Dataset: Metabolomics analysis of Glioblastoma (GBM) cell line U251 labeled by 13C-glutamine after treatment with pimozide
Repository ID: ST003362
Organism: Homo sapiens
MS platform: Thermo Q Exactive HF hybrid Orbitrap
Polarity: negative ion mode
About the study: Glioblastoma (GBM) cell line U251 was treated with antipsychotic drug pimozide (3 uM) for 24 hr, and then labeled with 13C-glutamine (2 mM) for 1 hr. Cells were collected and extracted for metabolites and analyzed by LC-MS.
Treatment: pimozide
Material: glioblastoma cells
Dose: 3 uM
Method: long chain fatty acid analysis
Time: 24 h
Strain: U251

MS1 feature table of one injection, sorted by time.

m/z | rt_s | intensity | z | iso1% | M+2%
637.007 | 663 | 1.0e5 | - | - | -
725.036 | 663 | 6.9e4 | - | - | -
759.048 | 663 | 6.0e4 | - | - | -
249.079 | 663 | 1.2e5 | - | - | -
727.038 | 663 | 7.5e4 | - | - | -
567.009 | 663 | 5.9e4 | - | - | -
511.287 | 663 | 1.6e5 | - | - | -
715.039 | 663 | 9.4e4 | - | - | -
733.030 | 663 | 7.8e4 | - | - | -
629.019 | 663 | 7.8e4 | - | - | -
662.407 | 663 | 1.7e5 | 1 | 40 | -
450.358 | 663 | 9.2e4 | - | - | -
607.199 | 663 | 8.2e4 | 1 | 32 | 29
663.028 | 663 | 7.0e4 | - | - | -
709.042 | 663 | 5.8e4 | - | - | -
613.032 | 663 | 5.7e4 | - | - | -
436.342 | 663 | 1.8e5 | 1 | 35 | -
519.025 | 663 | 6.5e4 | - | - | -
422.327 | 663 | 1.7e5 | 1 | 29 | -
697.050 | 663 | 6.4e4 | - | - | -
430.226 | 663 | 1.1e5 | 1 | 23 | -
713.026 | 663 | 6.0e4 | - | - | -
609.306 | 664 | 3.6e5 | 1 | 33 | -
747.043 | 664 | 6.5e4 | - | - | -
689.034 | 664 | 5.7e4 | - | - | -
525.292 | 664 | 3.1e5 | - | - | -
216.854 | 664 | 8.2e4 | - | - | -
644.193 | 664 | 5.8e4 | - | - | -
786.534 | 664 | 5.7e4 | - | - | -
347.219 | 664 | 6.1e4 | - | - | -
647.055 | 664 | 5.9e4 | - | - | -
581.028 | 664 | 5.9e4 | - | - | -
698.235 | 664 | 1.4e5 | 1 | 36 | -
545.268 | 664 | 3.5e5 | - | - | -
590.347 | 664 | 3.4e5 | 1 | 39 | -
604.361 | 664 | 2.5e5 | - | - | -
286.229 | 664 | 8.4e4 | - | - | -
643.034 | 664 | 6.6e4 | - | - | -
355.286 | 664 | 8.0e4 | - | - | -
645.037 | 664 | 7.5e4 | - | - | -
443.015 | 664 | 5.7e4 | - | - | -
626.271 | 664 | 7.0e4 | - | - | -
381.229 | 665 | 3.4e5 | 1 | 25 | -
367.212 | 665 | 2.3e5 | - | - | -
384.149 | 665 | 8.4e4 | - | - | -
638.226 | 665 | 7.7e4 | - | - | -
675.038 | 665 | 7.3e4 | - | - | -
635.219 | 665 | 7.2e4 | - | - | -
590.273 | 665 | 7.2e4 | - | - | -
615.317 | 665 | 7.0e4 | - | - | -
611.022 | 665 | 6.6e4 | - | - | -
661.024 | 665 | 6.3e4 | - | - | -
605.366 | 665 | 8.3e4 | - | - | -
612.254 | 665 | 7.7e4 | - | - | -
766.332 | 665 | 6.4e4 | - | - | -
592.265 | 665 | 9.5e4 | - | - | -
681.023 | 665 | 6.5e4 | - | - | -
311.223 | 665 | 5.7e4 | - | - | -
265.181 | 665 | 1.1e5 | - | - | -
295.241 | 665 | 7.5e4 | - | - | -
631.022 | 665 | 5.6e4 | - | - | -
337.010 | 665 | 5.6e4 | - | - | -
466.295 | 665 | 1.7e5 | 1 | 35 | -
474.263 | 665 | 1.5e5 | 1 | 18 | -
383.281 | 665 | 1.2e5 | - | - | -
538.278 | 665 | 8.1e4 | - | - | -
599.013 | 665 | 6.4e4 | - | - | -
563.027 | 665 | 6.3e4 | - | - | -
565.008 | 665 | 6.1e4 | - | - | -
252.993 | 665 | 5.8e4 | - | - | -
477.262 | 665 | 2.6e5 | - | - | -
367.001 | 665 | 6.4e4 | - | - | -
212.658 | 665 | 6.2e4 | - | - | -
361.206 | 666 | 1.2e5 | - | - | -
547.286 | 666 | 8.2e4 | - | - | -
481.301 | 666 | 6.4e4 | - | - | -
649.027 | 666 | 6.3e4 | - | - | -
707.049 | 666 | 5.7e4 | - | - | -
239.129 | 666 | 6.2e4 | - | - | -
435.251 | 666 | 9.2e4 | - | - | -
579.225 | 666 | 7.0e4 | - | - | -
479.330 | 666 | 6.4e4 | - | - | -
560.300 | 666 | 1.2e5 | - | - | -
592.360 | 666 | 7.3e4 | - | - | -
585.303 | 666 | 2.5e5 | - | - | -
578.346 | 666 | 9.0e4 | - | - | -
253.134 | 666 | 1.0e5 | - | - | -
586.308 | 667 | 8.7e4 | - | - | -
505.011 | 667 | 8.1e4 | - | - | -
535.347 | 667 | 7.3e4 | - | - | -
399.274 | 667 | 5.8e4 | - | - | -
669.015 | 667 | 1.1e5 | - | - | -
295.227 | 667 | 1.0e5 | - | - | -
701.026 | 667 | 9.0e4 | - | - | -
319.195 | 667 | 6.5e4 | - | - | -
697.231 | 667 | 3.6e5 | - | - | -
518.286 | 667 | 2.9e5 | 1 | 24 | -
679.310 | 667 | 2.2e5 | - | - | -
665.293 | 667 | 1.6e5 | - | - | -
762.478 | 667 | 1.2e5 | 1 | 51 | -
340.249 | 667 | 9.7e4 | - | - | -
637.013 | 667 | 9.5e4 | - | - | -
631.198 | 667 | 8.6e4 | - | - | -
647.012 | 667 | 7.6e4 | - | - | -
679.012 | 667 | 6.2e4 | - | - | -
407.219 | 667 | 5.9e4 | - | - | -
527.006 | 667 | 5.8e4 | - | - | -
493.257 | 667 | 5.7e4 | - | - | -
388.784 | 667 | 8.3e4 | - | - | -
738.480 | 667 | 5.8e4 | - | - | -
493.037 | 667 | 6.8e4 | - | - | -
495.272 | 668 | 2.4e5 | - | - | -
250.145 | 668 | 1.1e5 | - | - | -
680.311 | 668 | 8.1e4 | - | - | -
235.002 | 668 | 7.4e4 | - | - | -
256.236 | 668 | 6.4e4 | - | - | -
487.018 | 668 | 7.8e4 | - | - | -
404.150 | 668 | 1.6e5 | - | - | -
608.359 | 668 | 1.1e5 | - | - | -
600.314 | 669 | 3.7e5 | - | - | -
347.108 | 669 | 1.6e5 | - | - | -
565.354 | 669 | 8.1e4 | - | - | -
270.216 | 669 | 1.0e5 | - | - | -
583.377 | 669 | 1.8e5 | 1 | 34 | -
451.281 | 669 | 1.4e5 | - | - | -
508.754 | 669 | 1.0e5 | 1 | 30 | -
437.024 | 669 | 8.3e4 | - | - | -
383.014 | 669 | 6.9e4 | - | - | -
387.027 | 669 | 8.1e4 | - | - | -
235.171 | 669 | 6.5e4 | - | - | -
368.999 | 669 | 6.1e4 | - | - | -
570.361 | 670 | 8.2e4 | - | - | -
344.174 | 670 | 3.4e5 | - | - | -
578.219 | 670 | 2.1e5 | 1 | 41 | -
533.287 | 670 | 2.0e5 | - | - | -
560.299 | 670 | 1.7e5 | - | - | -
492.346 | 670 | 9.5e4 | 1 | 32 | -
643.035 | 670 | 7.3e4 | - | - | -
240.991 | 670 | 6.6e4 | - | - | -
521.336 | 670 | 1.4e5 | - | - | -
561.302 | 670 | 5.7e4 | - | - | -
606.340 | 671 | 6.1e4 | - | - | -
534.289 | 671 | 5.6e4 | - | - | -
464.316 | 671 | 7.2e4 | - | - | -
677.038 | 671 | 8.5e4 | - | - | -
293.212 | 671 | 6.3e4 | - | - | -
681.024 | 671 | 5.8e4 | - | - | -
680.312 | 671 | 5.6e4 | - | - | -
484.366 | 671 | 2.4e5 | 1 | 36 | -
466.295 | 671 | 1.7e5 | 1 | 36 | -
563.029 | 671 | 6.2e4 | - | - | -
281.249 | 672 | 3.6e5 | 1 | 19 | -
537.368 | 672 | 3.2e5 | - | - | -
424.343 | 672 | 8.6e4 | - | - | -
725.033 | 672 | 5.8e4 | - | - | -
471.354 | 672 | 1.3e5 | - | - | -
579.021 | 672 | 6.7e4 | - | - | -
707.048 | 672 | 6.3e4 | - | - | -
568.269 | 672 | 6.2e4 | - | - | -
599.012 | 672 | 5.8e4 | - | - | -
551.384 | 672 | 2.5e5 | 1 | 27 | -
416.338 | 672 | 6.2e4 | - | - | -
565.050 | 672 | 5.9e4 | - | - | -
336.992 | 672 | 5.6e4 | - | - | -
196.025 | 673 | 7.3e4 | - | - | -
212.655 | 673 | 5.5e4 | - | - | -
636.391 | 673 | 7.3e4 | - | - | -
381.018 | 673 | 5.6e4 | - | - | -
508.755 | 673 | 1.2e5 | - | - | -
581.024 | 673 | 8.4e4 | - | - | -
291.200 | 673 | 6.1e4 | - | - | -
556.317 | 673 | 2.1e5 | - | - | -
618.318 | 673 | 6.6e4 | - | - | -
507.328 | 673 | 2.2e5 | - | - | -
509.256 | 673 | 6.6e4 | 2 | 36 | -
283.228 | 674 | 9.0e4 | - | - | -
695.031 | 674 | 6.4e4 | - | - | -
610.373 | 674 | 2.2e5 | 1 | 37 | -
537.303 | 674 | 1.5e5 | - | - | -
223.171 | 674 | 1.3e5 | - | - | -
583.040 | 674 | 7.7e4 | - | - | -
372.276 | 674 | 7.4e4 | - | - | -
552.308 | 674 | 6.1e4 | - | - | -
662.362 | 674 | 2.4e5 | 1 | 38 | -
769.431 | 674 | 6.8e4 | 2 | 48 | -
615.352 | 674 | 7.0e4 | - | - | -
212.659 | 674 | 5.8e4 | - | - | -
628.364 | 674 | 1.7e5 | - | - | -
291.058 | 674 | 9.8e4 | - | - | -
247.171 | 674 | 8.3e4 | - | - | -
640.281 | 674 | 6.2e4 | - | - | -
260.998 | 674 | 5.6e4 | - | - | -
634.335 | 675 | 3.0e5 | 1 | 34 | -
482.289 | 675 | 2.8e5 | 1 | 30 | -
614.348 | 675 | 2.3e5 | - | - | -
210.891 | 675 | 1.0e5 | - | - | -
572.290 | 675 | 8.0e4 | - | - | -
292.138 | 675 | 6.1e4 | - | - | -
555.008 | 675 | 5.8e4 | - | - | -
328.258 | 675 | 5.6e4 | - | - | -
629.366 | 675 | 6.7e4 | - | - | -
533.042 | 675 | 5.7e4 | - | - | -
327.254 | 675 | 2.4e5 | - | - | -
583.332 | 675 | 8.6e4 | - | - | -
569.024 | 675 | 8.0e4 | - | - | -
551.346 | 675 | 5.8e4 | - | - | -
285.244 | 675 | 1.0e5 | - | - | -
697.232 | 676 | 6.7e4 | - | - | -
267.197 | 676 | 6.0e4 | - | - | -
365.119 | 676 | 6.3e4 | - | - | -
675.039 | 676 | 5.9e4 | - | - | -
404.151 | 676 | 2.2e5 | - | - | -
398.292 | 676 | 5.9e4 | - | - | -
379.157 | 676 | 2.2e5 | 1 | 30 | -
665.293 | 676 | 7.1e4 | - | - | -
405.154 | 676 | 6.2e4 | - | - | -
466.294 | 677 | 8.1e4 | - | - | -
295.228 | 677 | 9.7e4 | - | - | -
499.359 | 677 | 1.5e5 | 1 | 16 | -
597.015 | 677 | 5.7e4 | - | - | -
345.177 | 677 | 1.4e5 | - | - | -
682.394 | 677 | 7.5e4 | 1 | 30 | -
555.292 | 677 | 1.3e5 | - | - | -
390.180 | 677 | 9.2e4 | - | - | -
697.050 | 677 | 6.5e4 | - | - | -
361.011 | 677 | 5.7e4 | - | - | -
505.010 | 678 | 6.6e4 | - | - | -
389.177 | 678 | 3.5e5 | - | - | -
393.172 | 678 | 1.9e5 | - | - | -
254.138 | 678 | 7.9e4 | - | - | -
675.474 | 678 | 7.0e4 | - | - | -
568.267 | 678 | 5.9e4 | - | - | -
450.299 | 678 | 1.4e5 | - | - | -
469.029 | 678 | 5.7e4 | - | - | -
628.237 | 678 | 5.5e4 | - | - | -
596.297 | 679 | 9.6e4 | - | - | -
610.313 | 679 | 1.3e5 | - | - | -
395.292 | 679 | 8.8e4 | - | - | -
765.039 | 679 | 6.1e4 | - | - | -
480.273 | 679 | 5.8e4 | - | - | -
510.285 | 679 | 2.1e5 | - | - | -
319.228 | 679 | 7.9e4 | - | - | -
693.030 | 679 | 7.4e4 | - | - | -
773.044 | 679 | 5.8e4 | - | - | -
400.307 | 680 | 1.4e5 | - | - | -
747.043 | 680 | 6.9e4 | - | - | -
753.046 | 680 | 5.9e4 | - | - | -
683.034 | 680 | 8.7e4 | - | - | -
637.361 | 680 | 5.7e4 | - | - | -
386.292 | 680 | 2.0e5 | 1 | 31 | -
487.019 | 680 | 6.6e4 | - | - | -
411.094 | 680 | 1.1e5 | 1 | 23 | -
281.174 | 680 | 8.3e4 | - | - | -
679.017 | 680 | 5.7e4 | - | - | -
443.318 | 680 | 1.4e5 | - | - | -
437.291 | 680 | 1.4e5 | 1 | 17 | -
246.703 | 680 | 7.5e4 | - | - | -
743.027 | 680 | 7.0e4 | - | - | -
619.290 | 680 | 1.9e5 | 1 | 44 | -
328.099 | 680 | 1.3e5 | 1 | 24 | -
656.358 | 680 | 7.9e4 | - | - | -
642.344 | 680 | 9.5e4 | - | - | -
309.172 | 680 | 6.6e4 | - | - | -
408.145 | 680 | 6.0e4 | - | - | -
279.163 | 680 | 5.8e4 | - | - | -
262.995 | 681 | 5.8e4 | - | - | -
444.321 | 681 | 5.7e4 | - | - | -
455.013 | 681 | 6.5e4 | - | - | -
505.355 | 681 | 1.5e5 | 1 | 29 | -
637.302 | 681 | 6.9e4 | - | - | -
757.336 | 681 | 5.8e4 | - | - | -
267.158 | 681 | 7.9e4 | - | - | -
639.397 | 681 | 7.4e4 | - | - | -
481.300 | 681 | 1.9e5 | - | - | -
491.338 | 681 | 6.3e4 | - | - | -
528.272 | 681 | 1.7e5 | - | - | -
677.042 | 681 | 6.8e4 | - | - | -
599.013 | 681 | 6.0e4 | - | - | -
607.199 | 681 | 9.8e4 | - | - | -
457.332 | 681 | 8.1e4 | - | - | -
508.276 | 682 | 3.4e5 | - | - | -
322.124 | 682 | 1.7e5 | - | - | -
611.027 | 682 | 6.1e4 | - | - | -
509.280 | 682 | 1.9e5 | - | - | -
587.013 | 682 | 7.4e4 | - | - | -
504.309 | 682 | 6.0e4 | - | - | -
648.392 | 682 | 5.9e4 | - | - | -
511.287 | 682 | 1.1e5 | - | - | -
619.021 | 682 | 8.4e4 | - | - | -
501.037 | 682 | 7.0e4 | - | - | -
207.007 | 682 | 5.9e4 | - | - | -
611.023 | 682 | 5.6e4 | - | - | -
473.003 | 682 | 5.6e4 | - | - | -
579.021 | 683 | 5.7e4 | - | - | -
313.238 | 683 | 2.2e5 | - | - | -
552.274 | 683 | 1.3e5 | 1 | 28 | -
633.039 | 683 | 7.5e4 | - | - | -
407.189 | 683 | 6.2e4 | - | - | -
751.030 | 683 | 6.2e4 | - | - | -
719.020 | 683 | 5.8e4 | - | - | -
487.288 | 683 | 6.4e4 | - | - | -
645.035 | 683 | 6.1e4 | - | - | -
585.304 | 683 | 2.1e5 | - | - | -
615.318 | 683 | 1.5e5 | - | - | -
715.039 | 683 | 1.0e5 | - | - | -
662.406 | 683 | 7.5e4 | - | - | -
509.332 | 683 | 7.0e4 | - | - | -
534.283 | 683 | 9.3e4 | - | - | -
583.200 | 684 | 1.0e5 | 1 | 38 | -
727.039 | 684 | 8.5e4 | - | - | -
340.249 | 684 | 8.3e4 | - | - | -
733.030 | 684 | 8.2e4 | - | - | -
586.308 | 684 | 6.7e4 | - | - | -
731.022 | 684 | 6.0e4 | - | - | -
612.387 | 684 | 1.1e5 | - | - | -
502.294 | 684 | 8.9e4 | - | - | -
713.025 | 684 | 7.3e4 | - | - | -
294.244 | 684 | 7.0e4 | - | - | -
757.041 | 684 | 6.7e4 | - | - | -
661.022 | 684 | 6.7e4 | - | - | -
755.032 | 684 | 6.2e4 | - | - | -
711.021 | 684 | 6.0e4 | - | - | -
788.546 | 684 | 5.6e4 | - | - | -
328.184 | 684 | 6.8e4 | - | - | -
745.026 | 684 | 6.4e4 | - | - | -
507.315 | 684 | 6.3e4 | - | - | -
697.056 | 684 | 5.9e4 | - | - | -
454.227 | 684 | 5.7e4 | - | - | -
293.212 | 684 | 1.3e5 | - | - | -
386.236 | 684 | 1.1e5 | - | - | -
633.306 | 684 | 1.0e5 | - | - | -
701.027 | 684 | 9.3e4 | - | - | -
669.017 | 684 | 8.9e4 | - | - | -
711.027 | 684 | 8.0e4 | - | - | -
743.030 | 684 | 7.1e4 | - | - | -
437.025 | 684 | 6.6e4 | - | - | -
255.088 | 684 | 9.6e4 | - | - | -
398.227 | 684 | 7.6e4 | - | - | -
687.014 | 684 | 7.3e4 | - | - | -
681.024 | 684 | 6.6e4 | - | - | -
691.021 | 684 | 5.9e4 | - | - | -
709.041 | 684 | 5.8e4 | - | - | -
761.033 | 684 | 5.9e4 | - | - | -
631.197 | 685 | 1.9e5 | 1 | 38 | -
655.200 | 685 | 1.0e5 | - | - | -
637.015 | 685 | 8.7e4 | - | - | -
252.993 | 685 | 6.2e4 | - | - | -
765.029 | 685 | 5.6e4 | - | - | -
741.053 | 685 | 5.6e4 | - | - | -
725.400 | 685 | 8.7e4 | - | - | -
786.533 | 685 | 6.7e4 | - | - | -
425.111 | 685 | 6.0e4 | - | - | -
760.517 | 685 | 5.8e4 | - | - | -
397.223 | 685 | 3.2e5 | - | - | -
464.315 | 685 | 9.6e4 | - | - | -
305.213 | 685 | 6.4e4 | - | - | -
739.413 | 685 | 1.0e5 | - | - | -
267.197 | 685 | 9.8e4 | - | - | -
725.037 | 685 | 6.5e4 | - | - | -
459.228 | 685 | 5.6e4 | - | - | -
235.002 | 685 | 7.8e4 | - | - | -
611.021 | 685 | 6.1e4 | - | - | -
636.225 | 685 | 6.1e4 | - | - | -
383.207 | 685 | 2.6e5 | 1 | 26 | -
327.180 | 685 | 2.5e5 | - | - | -
505.010 | 685 | 7.9e4 | - | - | -
212.656 | 685 | 6.0e4 | - | - | -
651.028 | 685 | 9.0e4 | - | - | -
635.219 | 685 | 8.4e4 | - | - | -
526.294 | 685 | 7.7e4 | - | - | -
520.268 | 685 | 6.3e4 | - | - | -
257.212 | 686 | 1.6e5 | - | - | -
606.377 | 686 | 1.1e5 | - | - | -
629.018 | 686 | 6.2e4 | - | - | -
555.013 | 686 | 5.6e4 | - | - | -
592.361 | 686 | 1.6e5 | 1 | 37 | -
460.550 | 686 | 7.1e4 | - | - | -
582.368 | 686 | 6.1e4 | - | - | -
545.268 | 686 | 3.7e5 | - | - | -
506.327 | 686 | 6.0e4 | - | - | -
462.301 | 686 | 5.6e4 | - | - | -
525.293 | 686 | 3.5e5 | - | - | -
563.346 | 686 | 7.3e4 | - | - | -
663.033 | 686 | 7.1e4 | - | - | -
626.274 | 686 | 1.0e5 | - | - | -
570.369 | 686 | 8.9e4 | - | - | -
659.019 | 686 | 6.5e4 | - | - | -
741.048 | 686 | 5.6e4 | - | - | -
579.020 | 687 | 6.5e4 | - | - | -
477.262 | 687 | 3.2e5 | - | - | -
342.265 | 687 | 1.0e5 | - | - | -
356.281 | 687 | 7.7e4 | - | - | -
435.251 | 687 | 1.3e5 | - | - | -
665.047 | 687 | 6.9e4 | - | - | -
516.310 | 687 | 8.7e4 | - | - | -
552.311 | 687 | 7.4e4 | - | - | -
788.543 | 687 | 5.8e4 | - | - | -
407.229 | 687 | 1.0e5 | - | - | -
612.254 | 687 | 8.1e4 | - | - | -
368.998 | 687 | 6.0e4 | - | - | -
